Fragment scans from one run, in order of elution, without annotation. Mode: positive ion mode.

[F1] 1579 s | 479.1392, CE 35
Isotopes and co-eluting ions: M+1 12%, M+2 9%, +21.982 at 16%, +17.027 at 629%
m/z (Th): 195.9188 299.0824 350.2970 365.3967 401.2513 404.2847 413.0522 414.3116 434.4101 440.8580 442.4035 460.1637 461.4493
height: 23.0 29.7 20.6 47.8 34.1 22.9 25.5 23.3 27.4 22.9 35.1 100.0 31.9

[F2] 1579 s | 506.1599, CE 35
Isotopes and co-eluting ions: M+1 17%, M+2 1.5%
m/z (Th): 179.0458 180.9758 196.9400 310.1280 360.1047 377.1378 431.2560 488.4456
height: 5.4 16.6 5.7 100.0 4.8 31.3 5.5 4.0

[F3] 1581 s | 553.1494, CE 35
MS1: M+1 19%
m/z (Th): 172.9231 262.0721 391.1834 535.2654
height: 4.3 9.7 100.0 5.0

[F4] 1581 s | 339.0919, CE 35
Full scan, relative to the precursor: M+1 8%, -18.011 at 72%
m/z (Th): 159.0962 160.1346 162.8442 177.0842 183.1684 201.1331 219.0984 267.1720 303.1599 304.2478 321.1229
height: 5.2 7.5 10.2 29.2 9.9 4.3 62.4 6.0 20.3 60.5 100.0

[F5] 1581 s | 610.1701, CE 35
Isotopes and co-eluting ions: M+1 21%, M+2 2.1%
m/z (Th): 319.0699 320.1040 399.2644 448.1462 449.2305 481.3491 482.1679 593.1364
height: 18.8 15.5 4.3 55.7 100.0 4.9 14.2 7.9

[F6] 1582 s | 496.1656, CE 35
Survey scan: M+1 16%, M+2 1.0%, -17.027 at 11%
m/z (Th): 142.0147 145.0300 146.9561 158.8027 163.0114 163.9119 165.1505 208.1035 268.0939 273.0204 280.2824 282.2703 284.1382 285.2902 297.7820 302.0297 303.9720 307.0977 319.3410 321.0652 322.0094 335.3408 338.9894 339.8406 348.1431 356.0600 357.0611 384.1259 386.2694 398.7309 408.9379 437.1521 451.3567 453.2733 479.1549 479.8208
height: 15.3 8.1 11.3 12.9 12.1 8.2 8.9 12.9 45.7 14.5 10.5 11.3 32.2 13.8 8.9 13.7 32.3 8.9 19.6 87.1 100.0 9.0 44.1 30.6 13.0 37.8 53.1 21.9 16.2 44.3 13.8 11.3 15.4 8.2 87.3 48.1

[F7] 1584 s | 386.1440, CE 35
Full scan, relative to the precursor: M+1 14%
m/z (Th): 133.9256 187.9862 206.0971 224.0920 296.1842 350.1788 368.1746
height: 5.8 51.0 18.2 60.4 100.0 63.9 22.3

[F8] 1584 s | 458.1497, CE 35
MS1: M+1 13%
m/z (Th): 414.2322
height: 100.0

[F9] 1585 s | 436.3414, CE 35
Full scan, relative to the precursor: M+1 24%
m/z (Th): 274.2411 289.2618 307.1765 310.1449 361.1502 391.1993 392.2606 418.0856 427.5106
height: 7.9 5.6 11.3 8.5 5.5 100.0 29.1 7.4 4.5

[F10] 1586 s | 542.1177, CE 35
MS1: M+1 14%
m/z (Th): 233.0727 310.0882 321.0976 338.0125 413.2073 477.4190 524.2377
height: 6.5 13.7 4.9 100.0 74.2 4.7 15.5

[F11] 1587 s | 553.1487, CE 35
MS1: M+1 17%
m/z (Th): 172.9680 262.0429 391.1110 535.1624
height: 4.1 8.0 100.0 5.5

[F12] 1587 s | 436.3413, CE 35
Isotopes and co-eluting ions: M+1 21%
m/z (Th): 274.0679 306.9485 310.1286 391.0462 392.1713 400.1859 418.1086
height: 7.1 4.5 5.1 100.0 6.9 4.8 6.5

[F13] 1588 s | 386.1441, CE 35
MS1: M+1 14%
m/z (Th): 134.0290 188.0903 206.0863 224.0914 296.1263 339.9516 350.0886 367.3779 368.1001 376.8841
height: 6.0 70.4 32.9 72.5 100.0 11.0 96.0 6.3 36.9 9.6

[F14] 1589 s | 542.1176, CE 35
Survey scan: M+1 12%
m/z (Th): 233.0825 310.0751 321.1242 338.1041 413.1190 524.1758
height: 10.2 10.8 6.8 100.0 86.5 14.6

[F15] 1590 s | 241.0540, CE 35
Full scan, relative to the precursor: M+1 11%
m/z (Th): 100.9715 134.9837 222.9802
height: 5.5 5.0 100.0

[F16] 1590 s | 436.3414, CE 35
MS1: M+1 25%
m/z (Th): 391.0025 392.2146
height: 100.0 5.8

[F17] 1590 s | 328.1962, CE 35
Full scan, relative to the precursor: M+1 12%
m/z (Th): 120.9545 241.2901 287.2848 291.3005 310.0176 310.7829 319.6632
height: 100.0 4.3 7.1 5.0 49.6 6.0 5.6

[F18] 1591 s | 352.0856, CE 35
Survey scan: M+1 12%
m/z (Th): 172.0247 189.9642
height: 11.1 100.0

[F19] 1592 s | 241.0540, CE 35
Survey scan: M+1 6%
m/z (Th): 100.9597 134.9863 222.9511
height: 4.8 5.3 100.0

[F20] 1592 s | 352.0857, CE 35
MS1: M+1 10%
m/z (Th): 172.0350 189.9475
height: 13.4 100.0

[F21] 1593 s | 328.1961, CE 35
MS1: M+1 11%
m/z (Th): 102.9610 120.9759 281.9465 282.9906 285.0010 287.0471 292.1350 310.1507
height: 5.6 100.0 6.9 10.3 4.7 14.2 5.8 25.6

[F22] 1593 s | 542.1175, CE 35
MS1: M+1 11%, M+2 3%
m/z (Th): 233.1376 310.0820 338.1029 413.0800 477.7238 524.2341
height: 4.9 6.8 100.0 98.0 9.6 19.3

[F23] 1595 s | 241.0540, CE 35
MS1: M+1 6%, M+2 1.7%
m/z (Th): 100.9541 134.9570 222.9994
height: 5.4 5.0 100.0

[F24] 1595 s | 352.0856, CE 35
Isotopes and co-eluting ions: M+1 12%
m/z (Th): 172.0332 189.9419
height: 12.0 100.0

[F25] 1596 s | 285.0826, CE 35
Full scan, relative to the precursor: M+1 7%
m/z (Th): 152.9023
height: 100.0

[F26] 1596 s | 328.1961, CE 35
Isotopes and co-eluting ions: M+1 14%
m/z (Th): 120.9826 216.0181 241.7591 255.2677 271.3412 283.0414 283.9621 285.2693 286.9219 292.8293 298.7290 304.6791 310.1917 311.2306
height: 100.0 7.8 5.2 7.3 5.9 16.8 7.0 6.2 30.4 4.5 9.2 5.9 29.2 4.5

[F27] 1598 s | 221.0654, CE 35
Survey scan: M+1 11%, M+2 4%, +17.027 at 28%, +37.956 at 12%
m/z (Th): 116.9136 193.0864 203.0528
height: 8.4 4.6 100.0

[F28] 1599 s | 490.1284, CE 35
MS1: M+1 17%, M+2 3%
m/z (Th): 343.1923 361.0825 415.1895 472.2469
height: 100.0 16.0 10.5 4.4

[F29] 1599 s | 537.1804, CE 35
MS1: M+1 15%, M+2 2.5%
m/z (Th): 180.9451 237.2681 361.2017 375.1877 389.1198 420.1696 446.6868 462.7970 475.3969 480.0799 483.4268 487.0757 501.3245 519.3450 525.4092
height: 24.0 27.2 29.2 29.2 26.8 37.1 21.5 65.8 100.0 77.6 53.7 53.7 29.6 47.5 86.8

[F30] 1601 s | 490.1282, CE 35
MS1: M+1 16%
m/z (Th): 343.1746 361.1051 415.2539
height: 100.0 16.5 9.0

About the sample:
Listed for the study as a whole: Petroselinum crispum, blank sample
Instrument: LTQ-FT (Thermo Fisher Scientific)
Sample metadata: cultivar: Paramount; organism: Petroselinum crispum; treatment: cultivation shelf grown, 34S labeled; tissue: root
Study: LC-MS analysis of parsley
